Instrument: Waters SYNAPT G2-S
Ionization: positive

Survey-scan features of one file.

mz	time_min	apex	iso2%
273.075	3.13	9.2e3	-
419.133	3.16	2.7e4	-
457.086	3.16	1.1e4	10
365.102	3.16	9.6e3	-
243.102	3.18	1.2e5	1
383.112	3.18	8.9e4	3
436.160	3.18	8.4e4	3
441.115	3.18	3.5e4	4
308.104	3.18	2.6e4	-
123.044	3.18	2.1e4	-
372.238	3.18	1.7e4	-
267.102	3.18	1.2e4	-
107.049	3.18	1.2e4	-
309.110	3.18	1.1e4	-
133.065	3.18	8.9e3	-
239.139	3.35	2.3e4	2
134.097	3.35	1.0e4	-
216.138	3.48	3.6e4	-
150.092	3.48	2.3e4	-
245.096	3.53	5.6e4	4
519.113	3.55	2.1e4	6
175.149	3.56	2.0e4	-
409.183	3.56	1.6e4	-
255.065	3.67	2.1e4	-
281.149	3.70	1.0e4	4
270.170	3.73	1.2e5	2
252.159	3.73	8.0e4	-
292.152	3.73	2.8e4	2
177.128	3.73	2.1e4	-
235.133	3.73	1.4e4	-
293.136	3.73	8.8e3	-
135.117	3.73	7.8e3	-
153.128	3.73	7.5e3	-
149.133	3.73	7.2e3	-
234.149	3.80	2.1e4	-
397.183	4.04	1.3e4	-
195.138	4.04	1.1e4	-
255.065	4.47	5.0e4	-
445.113	4.71	1.2e4	5
374.253	4.81	1.2e4	-
251.162	5.33	8.5e4	-
259.096	5.44	1.8e4	-
489.102	5.46	1.8e4	-
313.071	5.46	8.2e3	-
374.253	5.50	2.8e4	-
705.381	5.50	2.4e4	20
323.058	5.55	1.3e4	-
244.154	5.71	1.1e4	-
285.076	5.75	7.9e3	-
398.253	5.76	2.0e4	-
271.060	5.78	1.2e4	-
410.180	5.83	7.4e4	-
1118.371	5.83	1.9e4	-
1118.252	5.83	1.8e4	-
1188.268	5.83	1.8e4	-
1118.311	5.83	1.7e4	-
1118.489	5.83	1.7e4	-
1056.238	5.83	1.7e4	-
1188.204	5.83	1.7e4	-
1118.194	5.83	1.7e4	-
1188.018	5.83	1.6e4	-
1056.350	5.83	1.5e4	-
1118.545	5.83	1.5e4	-
1056.295	5.83	1.4e4	-
1188.141	5.83	1.4e4	-
1056.128	5.83	1.3e4	-
1188.459	5.83	1.2e4	-
1056.461	5.83	1.1e4	-
1103.543	5.83	1.0e4	-
1096.539	5.83	7.7e3	-
1118.724	5.83	7.3e3	-
1097.722	5.85	1.4e5	-
1166.266	5.85	1.4e5	-
1097.781	5.85	1.3e5	-
1166.329	5.85	1.3e5	-
1097.663	5.85	1.3e5	-
1166.204	5.85	1.2e5	-
1097.605	5.85	1.2e5	-
1166.141	5.85	1.2e5	-
1097.841	5.85	1.1e5	9
1036.794	5.85	1.1e5	-
1036.738	5.85	1.1e5	-
1166.392	5.85	1.1e5	-
1097.546	5.85	1.0e5	-
1097.899	5.85	1.0e5	-
1036.682	5.85	9.6e4	-
1166.078	5.85	9.6e4	-
1036.626	5.85	7.7e4	-
1097.487	5.85	7.4e4	-
1166.016	5.85	7.2e4	-
1097.958	5.85	7.0e4	-
1036.571	5.85	6.7e4	-
982.331	5.85	6.7e4	-
1037.017	5.85	6.4e4	-
1098.018	5.85	6.0e4	-
1166.580	5.85	5.7e4	-
1037.072	5.85	5.0e4	-
1097.428	5.85	4.9e4	-
1165.954	5.85	4.6e4	-
1098.076	5.85	4.1e4	-
1036.515	5.85	4.0e4	-
1166.642	5.85	4.0e4	-
933.264	5.85	3.9e4	-
933.213	5.85	3.5e4	-
1037.128	5.85	3.5e4	-
1097.368	5.85	3.4e4	-
933.114	5.85	3.3e4	-
933.163	5.85	3.3e4	-
1165.891	5.85	3.0e4	-
1036.460	5.85	3.0e4	-
933.314	5.85	3.0e4	-
1098.133	5.85	2.9e4	-
1166.703	5.85	2.7e4	-
933.364	5.85	2.6e4	-
933.015	5.85	2.5e4	-
933.415	5.85	2.5e4	-
933.063	5.85	2.4e4	-
982.014	5.85	2.4e4	-
1097.308	5.85	1.9e4	-
1165.828	5.85	1.7e4	-
888.870	5.85	1.6e4	-
932.965	5.85	1.6e4	-
1036.410	5.85	1.5e4	-
1098.251	5.85	1.4e4	-
888.777	5.85	1.4e4	-
888.823	5.85	1.3e4	-
888.728	5.85	1.2e4	-
1097.246	5.85	1.2e4	-
888.680	5.85	1.2e4	-
888.918	5.85	1.2e4	-
1096.654	5.85	1.1e4	-
1168.578	5.85	9.7e3	-
1103.485	5.85	9.6e3	-
1037.352	5.85	9.0e3	-
1103.662	5.85	8.7e3	-
1103.603	5.85	8.7e3	-
1103.725	5.85	8.4e3	-
1038.842	5.85	8.2e3	-
982.749	5.85	8.1e3	-
888.965	5.85	7.7e3	-
932.913	5.85	7.4e3	-
1103.307	5.85	7.4e3	-
1172.261	5.85	7.3e3	-
933.566	5.85	7.3e3	-
1165.770	5.85	7.3e3	-
936.214	5.87	2.8e4	-
1168.891	5.87	1.5e4	-
1099.958	5.87	1.1e4	-
1168.826	5.87	9.9e3	-
1107.191	5.87	8.9e3	-
1168.704	5.87	8.7e3	-
1039.009	5.87	8.5e3	-
1045.851	5.87	7.2e3	-
1040.292	5.88	1.1e5	-
1040.237	5.88	9.5e4	-
1040.180	5.88	8.4e4	-
1170.078	5.88	7.7e4	-
1101.251	5.88	7.4e4	-
1170.014	5.88	6.6e4	-
985.592	5.88	6.4e4	-
985.540	5.88	6.1e4	-
985.645	5.88	6.1e4	-
1101.192	5.88	5.8e4	-
985.698	5.88	5.6e4	-
985.435	5.88	4.9e4	-
985.383	5.88	3.3e4	-
936.264	5.88	3.2e4	-
936.365	5.88	3.0e4	-
1101.074	5.88	2.9e4	-
985.330	5.88	2.7e4	-
984.647	5.88	2.4e4	-
1039.903	5.88	2.0e4	-
936.163	5.88	1.9e4	-
1100.191	5.88	1.7e4	-
891.775	5.88	1.5e4	-
891.871	5.88	1.4e4	-
984.541	5.88	1.3e4	-
891.728	5.88	1.3e4	-
935.463	5.88	1.3e4	-
1122.134	5.88	9.5e3	-
1099.721	5.88	9.4e3	-
891.681	5.88	9.0e3	-
1107.251	5.88	8.8e3	-
984.381	5.88	8.3e3	-
1176.329	5.88	7.9e3	-
1122.195	5.88	7.9e3	-
1101.605	5.90	1.0e5	-
1101.545	5.90	9.4e4	-
1100.601	5.90	6.1e4	-
985.751	5.90	6.1e4	-
1100.718	5.90	6.0e4	-
1100.660	5.90	5.6e4	-
1039.514	5.90	5.2e4	-
1039.569	5.90	4.9e4	-
1039.735	5.90	3.7e4	-
984.855	5.90	3.4e4	-
984.750	5.90	3.1e4	-
984.960	5.90	3.0e4	-
985.013	5.90	2.6e4	-
1101.013	5.90	2.6e4	-
1039.791	5.90	2.6e4	-
1100.895	5.90	2.5e4	-
1039.848	5.90	2.2e4	-
985.118	5.90	2.0e4	-
1168.952	5.90	2.0e4	-
984.591	5.90	1.9e4	-
985.171	5.90	1.5e4	-
891.919	5.90	1.4e4	-
985.224	5.90	1.2e4	-
935.861	5.90	1.2e4	-
935.812	5.90	1.1e4	-
891.012	5.90	7.5e3	-
1059.904	5.90	7.4e3	-
985.805	5.92	4.7e4	-
1040.736	5.92	4.3e4	-
985.960	5.92	3.3e4	-
1040.403	5.95	1.1e5	-
1040.517	5.95	8.2e4	-
1170.830	5.95	3.0e4	-
1101.718	5.96	2.3e5	-
1101.484	5.96	2.1e5	-
1169.397	5.96	2.1e5	-
1101.368	5.96	1.7e5	-
1101.424	5.96	1.7e5	-
1170.137	5.96	1.7e5	-
1101.308	5.96	1.6e5	-
1170.201	5.96	1.4e5	-
1170.264	5.96	1.2e5	-
1100.543	5.96	1.1e5	-
1169.133	5.96	1.1e5	-
1040.572	5.96	1.0e5	-
1169.955	5.96	1.0e5	-
1169.509	5.96	8.9e4	-
1100.839	5.96	8.9e4	-
1169.261	5.96	8.4e4	-
1169.325	5.96	7.8e4	-
1100.775	5.96	7.4e4	-
1039.622	5.96	6.9e4	-
1169.076	5.96	6.4e4	-
1040.793	5.96	6.1e4	-
1039.682	5.96	4.9e4	-
1101.129	5.96	4.5e4	-
1102.016	5.96	4.2e4	-
1175.329	5.96	3.3e4	-
1099.349	5.96	2.9e4	-
1042.285	5.96	2.4e4	-
1036.352	5.96	2.0e4	-
1098.960	5.96	1.8e4	-
1045.680	5.96	1.7e4	-
1170.582	5.98	1.4e5	-
1169.898	5.98	1.1e5	-
1100.484	5.98	9.7e4	-
1039.292	5.98	9.5e4	-
1101.777	5.98	9.3e4	-
985.487	5.98	9.2e4	-
1040.458	5.98	8.0e4	-
985.854	5.98	6.0e4	-
1100.253	5.98	5.3e4	-
985.911	5.98	5.3e4	-
1101.898	5.98	4.9e4	-
1100.959	5.98	4.2e4	-
1168.766	5.98	3.1e4	-
1039.056	5.98	3.1e4	-
1167.893	5.98	2.9e4	-
1191.896	5.98	2.8e4	-
986.066	5.98	2.7e4	-
1167.019	5.98	2.5e4	-
1192.200	5.98	2.4e4	-
1172.517	5.98	1.5e4	-
1040.623	6.00	7.5e4	-
1169.641	6.00	6.2e4	-
984.907	6.00	4.6e4	-
1099.972	6.00	3.3e4	-
1181.163	6.00	2.4e4	-
1122.009	6.00	2.2e4	-
1059.800	6.00	1.7e4	-
1050.572	6.02	4.4e4	-
995.492	6.02	4.2e4	-
1100.363	6.02	3.7e4	-
1169.702	6.02	3.2e4	-
1044.794	6.02	1.9e4	-
990.853	6.02	1.7e4	-
1112.015	6.02	1.5e4	-
1181.708	6.03	5.7e4	-
1112.135	6.03	3.1e4	-
1050.804	6.03	2.3e4	-
1121.961	6.03	1.8e4	-
1107.367	6.03	1.8e4	-
1112.302	6.05	6.8e4	-
1112.544	6.05	4.0e4	-
1102.886	6.05	2.1e4	-
1036.470	6.08	4.7e4	-
1050.853	6.08	2.2e4	-
1169.566	6.08	2.1e4	-
1111.952	6.08	2.0e4	-
1170.209	6.10	2.0e4	-
1050.409	6.10	1.9e4	-
1182.266	6.10	1.7e4	-
982.327	6.10	1.4e4	-
984.948	6.10	9.9e3	-
1112.252	6.12	1.0e5	-
1172.328	6.12	1.5e4	-
1192.575	6.12	1.3e4	-
1050.520	6.14	4.5e4	-
1181.890	6.14	3.4e4	-
1040.410	6.14	1.7e4	-
1050.689	6.14	1.3e4	-
982.380	6.14	1.3e4	-
1040.614	6.15	4.4e4	-
1182.020	6.15	2.6e4	-
1100.944	6.15	2.0e4	-
1169.509	6.15	1.4e4	-
1181.956	6.15	1.2e4	-
982.119	6.15	1.0e4	-
1097.600	6.15	9.5e3	-
1097.962	6.15	7.4e3	-
1166.181	6.17	3.4e4	-
1097.706	6.17	3.0e4	-
1170.702	6.17	2.4e4	-
1097.772	6.17	1.5e4	-
1039.458	6.19	3.0e4	-
1169.391	6.19	2.9e4	-
1101.185	6.19	2.3e4	-
1039.568	6.25	2.5e4	-
1036.896	6.25	2.5e4	-
1101.364	6.25	2.3e4	-
1100.708	6.25	1.4e4	-
1112.076	6.25	1.3e4	-
1100.605	6.25	9.9e3	-
1097.894	6.25	9.4e3	-
1112.545	6.25	8.7e3	-
1101.900	6.25	7.5e3	-
218.154	6.27	4.3e4	-
985.856	6.27	1.2e4	-
984.691	6.27	7.5e3	-
1181.566	6.28	2.9e4	-
1039.513	6.28	1.5e4	-
1036.677	6.28	1.3e4	-
1166.205	6.30	3.1e4	-
1169.253	6.30	2.0e4	-
1170.509	6.30	2.0e4	-
1170.387	6.30	1.9e4	-
1097.548	6.34	2.9e4	-
1101.945	6.34	1.7e4	-
1101.712	6.34	1.4e4	-
1101.183	6.34	9.0e3	-
1100.539	6.37	3.4e4	-
1100.595	6.37	1.2e4	-
1097.771	6.37	1.1e4	-
1112.485	6.37	8.5e3	-
1050.729	6.37	7.2e3	-
1112.429	6.39	1.2e4	-
1040.335	6.42	1.4e4	-
1170.448	6.42	9.1e3	-
1040.237	6.42	8.9e3	-
1040.615	6.42	8.2e3	-
1182.154	6.42	7.4e3	-
1169.877	6.42	7.3e3	-
1170.346	6.44	1.9e4	-
1166.572	6.44	1.8e4	-
1166.195	6.44	1.2e4	-
1050.624	6.44	1.2e4	-
1036.731	6.46	8.6e3	-
1039.518	6.46	7.8e3	-
1181.950	6.48	2.1e4	-
1170.507	6.48	1.3e4	-
1169.573	6.48	8.8e3	-
1181.775	6.48	7.9e3	-
1112.358	6.50	1.4e4	-
1112.503	6.54	1.1e4	-
1097.477	6.54	8.4e3	-
1100.826	6.54	7.4e3	-
982.233	6.57	7.4e3	-
1101.830	6.59	2.1e4	-
1098.070	6.59	1.0e4	-
1099.542	6.59	9.0e3	-
1101.426	6.59	8.2e3	-
1101.363	6.59	8.0e3	-
1101.251	6.59	7.4e3	-
1101.303	6.60	9.5e3	-
1100.303	6.60	8.4e3	-
1100.603	6.60	7.5e3	-
985.592	6.67	1.8e4	-
1170.450	6.69	1.3e4	-
553.293	6.69	9.8e3	-
1170.639	6.69	8.3e3	-
1170.578	6.69	7.7e3	-
985.750	6.72	8.2e3	-
985.537	6.80	1.0e4	-
1170.331	6.89	1.8e4	-
1170.195	6.89	7.4e3	-
240.232	6.98	1.2e4	-
376.259	7.19	7.3e3	-
230.248	7.24	2.0e4	-
346.168	7.31	2.2e4	5
453.167	7.39	1.0e4	-
337.105	7.56	1.2e4	-
354.285	7.63	1.6e4	3
175.133	7.63	7.3e3	-
304.300	7.71	2.2e4	-
